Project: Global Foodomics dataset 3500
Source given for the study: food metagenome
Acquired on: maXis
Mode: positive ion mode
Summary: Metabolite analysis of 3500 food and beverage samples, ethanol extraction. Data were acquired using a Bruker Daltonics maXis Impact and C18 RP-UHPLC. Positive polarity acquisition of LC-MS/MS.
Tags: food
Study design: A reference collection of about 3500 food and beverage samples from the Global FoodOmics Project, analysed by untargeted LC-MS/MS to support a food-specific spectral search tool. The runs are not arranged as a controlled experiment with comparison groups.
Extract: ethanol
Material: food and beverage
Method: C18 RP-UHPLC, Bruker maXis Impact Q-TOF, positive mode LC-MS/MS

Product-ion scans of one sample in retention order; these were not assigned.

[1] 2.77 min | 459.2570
strong (>30%): 184.0726 201.0993 212.0677 229.0942
medium (5-30%): 87.0571 132.1029 141.1033 142.0623 152.0719 167.0459 169.0984 170.0566 185.0749 186.1248 195.0407 223.1190 224.1045 230.0964 231.1704 249.0881 266.1146 283.1415 294.1106 311.1371 328.1620
weak (<5%): 72.0833 213.0710 269.1260

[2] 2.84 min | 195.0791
strong (>30%): 98.9773
medium (5-30%): 71.9542 79.0563 110.9753 116.9878 127.0081 128.9860 134.9963 135.0452 158.9974
weak (<5%): 56.9688 81.0726 93.0693 107.0517 124.9915 137.0286 145.0186 151.0087 169.0195

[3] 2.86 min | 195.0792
strong (>30%): 98.9772
medium (5-30%): 110.9770 116.9871 127.0085 128.9865 135.0463 158.9977
weak (<5%): 71.9534 79.0573 81.0721 91.0550 97.0297 99.9793 107.0512 135.0015 140.0008 145.0173 151.0035 177.0084

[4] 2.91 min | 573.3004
strong (>30%): 212.0677 229.0941 326.1115 343.1375
medium (5-30%): 87.0568 142.0627 184.0729 186.1250 195.0410 201.0999 211.0835 214.1201 230.0980 298.1157 309.0839 315.1423 325.1258 344.1369 363.1316 380.1589 387.1650 397.1844 414.2110 425.1800 442.2048
weak (<5%): 308.0990 311.1396 327.1117

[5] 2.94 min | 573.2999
strong (>30%): 212.0675 229.0937 326.1114 343.1368 387.1631
medium (5-30%): 87.0576 184.0732 186.1246 195.0411 201.0993 211.0838 214.1205 228.1127 230.0959 293.1255 298.1158 309.0855 311.1361 315.1436 325.1284 344.1368 363.1317 380.1568 388.1671 397.1846 414.2086 425.1799 442.2050

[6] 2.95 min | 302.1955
strong (>30%): 181.1058 188.0715 209.0860 227.0966 245.1070
medium (5-30%): 81.0715 86.0978 107.0874 127.0086 135.1196 141.0220 146.0621 149.0728 159.0339 162.0831 163.0314 169.0547 172.1026 187.0681 190.1118 191.0720 199.1177 205.0970 208.1228 228.0973 246.1116 281.1419
weak (<5%): 93.0702

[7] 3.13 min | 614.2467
strong (>30%): 136.0767 155.0826 279.1351 336.1567
medium (5-30%): 127.0878 224.1047 251.1052 252.1006 270.1094 279.0991 280.1379 319.1317 337.1594 369.1552 387.1674 433.1721 451.1840 461.1652 596.2352 614.2477
weak (<5%): 70.0674 137.0794 182.0826 233.0950 233.1281 280.0981 388.1699 405.1772

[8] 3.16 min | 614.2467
strong (>30%): 136.0763 155.0828 187.1086 279.1353 336.1576
medium (5-30%): 70.0679 127.0876 182.0833 224.0562 224.1040 245.0796 251.1067 252.0999 257.1646 270.1101 280.1384 287.0792 298.1002 316.1165 319.1281 336.1264 337.1592 369.1514 387.1678 433.1736 451.1837 461.1671 614.2427

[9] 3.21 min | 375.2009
strong (>30%): 373.1853 375.2003
weak (<5%): 137.0604 159.0588 187.0835 196.0875 211.1327 357.1901

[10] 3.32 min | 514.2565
strong (>30%): 259.0977 372.1927
medium (5-30%): 238.1558 258.1122 260.1008 373.1971 496.2449 497.2501 514.2572
weak (<5%): 110.0979 129.1385 153.1038 155.1196 212.1766 239.1412 255.1602 256.1660 261.1028 274.1085 288.1241 343.1665 347.0953 354.1823 425.1730

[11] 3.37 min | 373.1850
strong (>30%): 373.1846
medium (5-30%): 137.0602
weak (<5%): 86.0978 122.0375 129.0697 131.0498 138.0653 141.1028 145.0658 147.0460 149.0632 161.0581 163.0760 173.0590 175.0768 177.0569 187.0764 193.0503 193.1208 196.1444 201.0567 203.0534 205.0970 211.1315 237.0930 302.1507 333.1299 371.1701

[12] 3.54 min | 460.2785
strong (>30%): 129.0675 216.0992 415.1954
medium (5-30%): 74.0623 86.0984 171.0772 172.0739 181.0623 183.1148 188.1039 198.0882 199.0727 200.1406 211.1313 217.1020 245.1873 284.1622 289.0543 317.1586 373.1861 399.2016 401.1777 416.1995
weak (<5%): 113.0354 144.0781 329.1839 400.2055 443.1905

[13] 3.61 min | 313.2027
strong (>30%): 137.0613 151.0411 163.0764
medium (5-30%): 103.0537 130.0668 131.0498 135.1198 138.0647 145.0643 147.0818 175.0764 177.0916 189.0929 203.1072
weak (<5%): 93.0725 107.0879 117.0725 128.0625 129.0712 132.0553 143.0869 152.0439 153.1294 157.0643 159.0875 164.0779 171.0814 207.1017

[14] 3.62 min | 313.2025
strong (>30%): 131.0496 137.0609 151.0412 163.0770
medium (5-30%): 103.0554 135.1153 145.0660 175.0768 177.0916 189.0936 203.1116
weak (<5%): 93.0704 95.0845 117.0706 119.0877 131.0840 132.0529 138.0659 143.0862 151.0755 152.0444 157.0663 157.1018 171.0864 207.1012 217.1255 259.1715 313.2020

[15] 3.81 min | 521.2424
strong (>30%): 86.0981 136.0766 157.0627 165.0568 175.0733 182.0823 200.1411 203.0682 216.1001 332.1112 518.2339 519.2409
medium (5-30%): 102.0587 137.0619 171.0784 181.0626 189.0898 199.0728 217.0831 228.1329 245.0784 285.1230 295.1662 314.1000 384.1011 401.1295 484.1710 502.1789

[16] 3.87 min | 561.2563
strong (>30%): 137.0610 163.0770 203.1084 207.1032 259.1711 277.1818
medium (5-30%): 85.0305 99.0824 127.0397 131.0498 135.1180 138.0641 145.0509 151.0763 159.0298 164.0805 175.0769 177.0928 189.0925 204.1116 208.1090 217.1221 227.1458 260.1739 278.1848 295.1929 559.2269
weak (<5%): 231.0518

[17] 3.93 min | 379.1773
strong (>30%): 123.0455 153.0558 179.0714
medium (5-30%): 131.0502 147.0454 149.0610 154.0592 161.0613 193.0875
weak (<5%): 119.0509 124.0490 138.0320 145.0660 148.0487 163.0768 165.0554 180.0752 203.1082

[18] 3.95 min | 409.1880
strong (>30%): 153.0561 179.0717
medium (5-30%): 147.0454 154.0595 180.0754 193.0874
weak (<5%): 138.0319 161.0612 201.0913 233.1194 373.1669

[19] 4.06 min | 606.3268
strong (>30%): 229.0947 328.1645
medium (5-30%): 137.0620 163.0784 184.0739 193.0889 201.0999 212.0684 230.0974 266.1128 283.1411 300.1672 311.1366 329.1684 603.3002
weak (<5%): 142.0607 153.0552 167.0463 185.1646 186.1236 195.0420 233.1185 269.1261 279.1710 293.1721 396.2251 441.2438 604.3063

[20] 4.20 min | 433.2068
strong (>30%): 137.0611 433.2063
medium (5-30%): 127.1138 131.0503 163.0764 167.0720 177.0927 233.1562 327.1808 335.1400 431.1895
weak (<5%): 81.0732 85.0315 87.0110 97.0306 109.0306 127.0412 135.1172 138.0621 145.0660 151.0770 159.0004 164.1094 179.0718 201.1275 234.1616 301.1631 387.2019

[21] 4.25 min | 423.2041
strong (>30%): 153.0568 167.0718 179.0720 193.0885
medium (5-30%): 137.0610 147.0463 161.0615 168.0744 180.0750 207.1019
weak (<5%): 85.0313 107.0511 123.0465 133.0664 154.0584 163.0760 175.0786 194.0918 201.0973 205.0862 233.1189

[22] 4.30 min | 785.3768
strong (>30%): 137.0612 153.0557 163.0767 179.0715 193.0874 217.1236 357.1722
medium (5-30%): 138.0644 154.0594 167.0717 177.0925 180.0753 207.1034 218.1277 233.1188 358.1747 375.1821 397.1474
weak (<5%): 151.0747 164.0797 191.1075 194.0913 195.1022 197.0820 203.1087 359.1782 376.1868 393.1946

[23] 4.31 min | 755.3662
strong (>30%): 137.0609 153.0559 163.0767 179.0724 357.1714 443.1714
medium (5-30%): 123.0458 138.0650 149.0602 164.0801 177.0917 180.0752 193.0877 203.1087 217.1239 233.1198 327.1618 331.1552 358.1744 375.1816 444.1749
weak (<5%): 131.0525 154.0609 175.0762 218.1291 328.1647 332.1550 393.1926

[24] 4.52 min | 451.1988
strong (>30%): 153.0569 179.0720
medium (5-30%): 147.0454 154.0603 167.0723 180.0757 193.0872 207.1035 233.1190
weak (<5%): 119.0503 137.0606 138.0319 161.0590 168.0753 175.0770 181.0826 191.0729 194.0934 201.0916 219.1010 373.1674

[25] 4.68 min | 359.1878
strong (>30%): 137.0613 153.0567 207.1034
medium (5-30%): 122.0370 123.0446 131.0495 138.0644 145.0668 147.0843 149.0611 151.0755 163.0774 175.0772 177.0919 217.1260
weak (<5%): 107.0520 117.0710 133.0664 138.0351 143.0522 157.1031 174.0682 176.0835 179.0710 185.0979 192.0812 208.1045

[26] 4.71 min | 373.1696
strong (>30%): 137.0612 153.0554
medium (5-30%): 107.0507 123.0452 131.0498 133.0660 138.0649 147.0467 149.0609 161.0620 163.0773 167.0715 177.0564 177.0914 179.0745 193.0890 271.1017 297.1161
weak (<5%): 147.0789 151.0418 157.0625 164.0780 175.0745 180.0767 187.0802 189.0925 194.0914 373.1670

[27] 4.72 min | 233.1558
strong (>30%): 103.0561 117.0719 131.0510 137.0611 145.0664 163.0772
medium (5-30%): 115.0562 122.0383 131.0867 132.0545 138.0643 146.0703 147.0452 151.0768 159.0823 161.0612 162.0690 164.0805 176.0853 177.0928
weak (<5%): 91.0566 104.0600 116.0630 133.0653 144.0587 175.0772 191.1092 233.1553

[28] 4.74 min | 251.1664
strong (>30%): 103.0561 131.0509 137.0612
medium (5-30%): 104.0595 117.0707 122.0384 132.0545 138.0643 145.0680 163.0773
weak (<5%): 91.0563 105.0715 109.1034 115.0564 129.0728 131.0892 133.0652 159.0823 175.0778 177.0955

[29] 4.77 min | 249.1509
strong (>30%): 103.0575 131.0509 137.0618
medium (5-30%): 91.0567 104.0599 122.0364 133.0674 163.0752 167.0686 177.0950 224.9858 242.9939
weak (<5%): 107.0544

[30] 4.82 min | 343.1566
strong (>30%): 133.0664 137.0611 145.0301 177.0565
medium (5-30%): 105.0713 107.0512 117.0347 122.0379 123.0444 131.0515 138.0651 139.0670 146.0317 149.0605 151.0407 163.0763 178.0593 219.0322 233.0504 237.0450 251.0618 252.0629 269.0718
weak (<5%): 143.0534 160.9935 164.0816 177.0915 234.0537

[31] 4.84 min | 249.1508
strong (>30%): 117.0719 145.0666 162.0697 177.0926
medium (5-30%): 115.0564 137.0616 143.0504 146.0706 163.0739 175.0773
weak (<5%): 91.0564 116.0624 118.0751 129.0717 144.0578 147.0461 155.0626 157.0669 160.0522 161.0619 178.0959 189.0918

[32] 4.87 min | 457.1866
strong (>30%): 137.0610 457.1865
medium (5-30%): 138.0649 153.0566 163.0772 177.0916 179.0714 261.1867 397.1657 398.1658
weak (<5%): 122.0375 131.0507 145.0657 147.0442 149.0628 154.0609 164.0790 177.0566 187.1171 191.1083 193.0865 219.0658 262.1939 381.1046 413.1350 431.1426 454.2798 455.2773

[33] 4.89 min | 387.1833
strong (>30%): 123.0450 137.0614 190.0992 207.1038 221.1187
medium (5-30%): 131.0509 133.0653 138.0650 145.0665 147.0824 149.0614 153.0555 163.0782 167.0710 175.0773 177.0912 179.0726 191.0723 191.1036 192.0801 193.0870 206.0963 222.1224 236.1668
weak (<5%): 147.0464 159.0832 168.0707 217.1249

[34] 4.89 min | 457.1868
strong (>30%): 137.0616 457.1873
medium (5-30%): 131.0510 147.0487 153.0574 163.0777 164.0811 167.0771 177.0554 177.0941 198.1871 219.0646 261.1863 262.1924 397.1647 398.1703 406.2976 454.2878
weak (<5%): 105.0683 127.0409 133.1030 138.0655 183.0892 455.1902 455.2881

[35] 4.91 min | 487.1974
strong (>30%): 427.1757 487.1976
medium (5-30%): 137.0623 167.0717 428.1798
weak (<5%): 107.0509 123.0476 127.0417 145.0624 153.0571 154.0595 168.0756 169.0766 175.0779 179.0717 181.0801 190.0299 193.0857 233.0805 234.0859 275.1280 277.1787 396.2541 429.1799 461.1566 468.3254 472.1790 485.1830

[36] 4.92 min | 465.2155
strong (>30%): 153.0564 167.0721 179.0721 193.0880
medium (5-30%): 147.0465 154.0600 161.0618 168.0752 180.0756 194.0913 207.1032 233.1188 387.1833
weak (<5%): 127.0407 133.0669 137.0618 173.0620 175.0749 181.0864 201.0938 215.1089 221.1188 247.1366

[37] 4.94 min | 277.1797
strong (>30%): 277.1795
medium (5-30%): 117.0752 131.0523 137.0616 143.0537 145.0663 177.0928
weak (<5%): 163.0777

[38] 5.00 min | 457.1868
strong (>30%): 457.1872
medium (5-30%): 137.0613 138.0649 153.0557 177.0569 179.0733 397.1646 398.1706 413.1308
weak (<5%): 131.0499 154.0641 163.0772 180.0746 193.0873 203.0704 209.0144 216.0751 217.1228 235.0290 297.0681 311.0828 381.1017 396.1205 398.1065 414.1319 416.1170 431.1410 432.1425

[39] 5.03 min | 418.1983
strong (>30%): 137.0618 153.0561 181.0883 207.1040
medium (5-30%): 131.0505 136.0625 138.0660 147.0465 163.0774 166.0628 167.0716 175.0788 176.0857 179.0712 185.0984 193.0871 217.1252 221.1195
weak (<5%): 122.0355 145.0661 148.0525 151.0778 157.1021 177.0939 180.0764 182.0933 198.1522 203.1076

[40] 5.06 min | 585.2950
strong (>30%): 127.0414 137.0615 163.0777
medium (5-30%): 131.0492 135.1160 138.0648 145.0530 153.0556 164.0793 167.0727 177.0929 179.1089 187.0618 203.1097 221.1210 261.1874 262.1909 271.0806 305.1734 566.3417 582.3177 583.3057 585.2944
weak (<5%): 103.0416 177.0561 179.0739 219.1018 558.0159

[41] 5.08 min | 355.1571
strong (>30%): 123.0458 137.0619 153.0556
medium (5-30%): 122.0395 124.0492 131.0500 145.0653 147.0448 161.0594 163.0749 177.0935 179.0728 215.1083 219.1029 233.1191 259.1026
weak (<5%): 107.0525 133.0660 149.0612 151.0775 155.0855 167.0745 169.0696 177.0576 187.0771 193.0853 197.0597 203.0699

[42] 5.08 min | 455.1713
strong (>30%): 137.0614 374.1775 455.1685
medium (5-30%): 93.0722 130.0891 136.0627 138.0653 147.0784 153.0532 159.1197 162.1082 163.0782 167.0691 179.0734 185.0993 192.1044 193.0515 193.0861 200.9464 210.1300 291.1627 292.1607 356.1928 360.1583 375.1864 395.1455 396.1564 397.1565

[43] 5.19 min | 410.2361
strong (>30%): 410.2355
medium (5-30%): 137.0609 287.1169
weak (<5%): 122.0367 136.0630 149.0591 163.0807 167.0708 177.0575 179.0761 229.0776 251.1043 260.0938 269.1096 273.1048 280.2020 288.1239 300.1270 310.1077 326.1412 327.1429 333.1734 338.1394 351.1873 369.1993 387.2060 395.2118 396.2126

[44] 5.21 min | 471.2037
strong (>30%): 137.0615
medium (5-30%): 138.0649 411.1806 471.2030
weak (<5%): 151.0782 179.0719 231.1036 257.1198

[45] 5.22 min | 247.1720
strong (>30%): 146.0745 151.0769 160.0902 177.0930 191.1092
medium (5-30%): 107.0515 121.0671 131.0512 133.0668 135.0461 136.0534 137.0601 145.0676 147.0811 152.0807 159.0816 161.0616 162.0701 165.0923 167.0723 173.0986 174.1038 175.0779 176.0856 178.0953 189.0922 190.0994 247.1719

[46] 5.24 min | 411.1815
strong (>30%): 137.0497 411.1823
medium (5-30%): 107.0521 138.0625 214.1809 217.0850 409.2583
weak (<5%): 131.0866 133.0658 139.0664 145.1039 151.0795 153.0545 177.0585 196.1694 351.1881 409.2304

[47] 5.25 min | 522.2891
strong (>30%): 137.0614 504.2787 522.2899
medium (5-30%): 131.0507 133.0316 138.0649 149.0613 151.0787 153.0575 161.0613 163.0765 165.0611 166.0889 177.0569 179.0739 187.0772 203.1093 244.0999 279.1036 285.1115 311.1309 312.1379 325.1813 368.2269 386.2714 418.2769 505.2828 506.2896

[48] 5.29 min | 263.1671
strong (>30%): 145.0666 160.0903 176.0856 177.0924 191.1087
medium (5-30%): 115.0569 117.0721 137.0613 143.0507 146.0721 151.0770 159.0823 161.0617 161.0959 162.0699 163.0766 175.0778 189.0931 192.1123
weak (<5%): 121.0674 123.0479 129.0715 133.0671 147.0821 158.0739 174.0691 190.1015 203.1078

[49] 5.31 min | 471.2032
strong (>30%): 411.1811 471.2028
medium (5-30%): 137.0618 167.0719 412.1850
weak (<5%): 114.1048 138.0629 147.1146 151.0767 163.0772 168.0742 193.0868 194.0903 203.1828 207.1048 207.1677 231.1023 233.0800 303.1627 325.0998 327.0778 383.3217 413.1873 413.3288 431.3455 445.1582 457.3195 468.3032

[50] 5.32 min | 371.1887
strong (>30%): 137.0620 167.0727 193.0889
medium (5-30%): 122.0369 131.0502 133.0679 138.0659 152.0739 153.0574 161.0620 163.0773 175.0767 177.0574 177.0938 179.0731 207.1039 217.1254
weak (<5%): 107.0522 143.0523 145.0289 145.0661 147.0463 157.0673 168.0767 185.0973 194.0922 203.1082 371.1904

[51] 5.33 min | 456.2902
strong (>30%): 454.2628
medium (5-30%): 162.1050 174.1053 206.0948 304.1937 376.2787 392.2733 394.2884 436.2529 438.2784
weak (<5%): 95.0630 137.0612 177.0576 188.1199 215.1821 216.1421 286.1825 338.1798 377.2806 393.2776 395.2918 408.2611 420.2681 437.2545 439.2410 439.2821
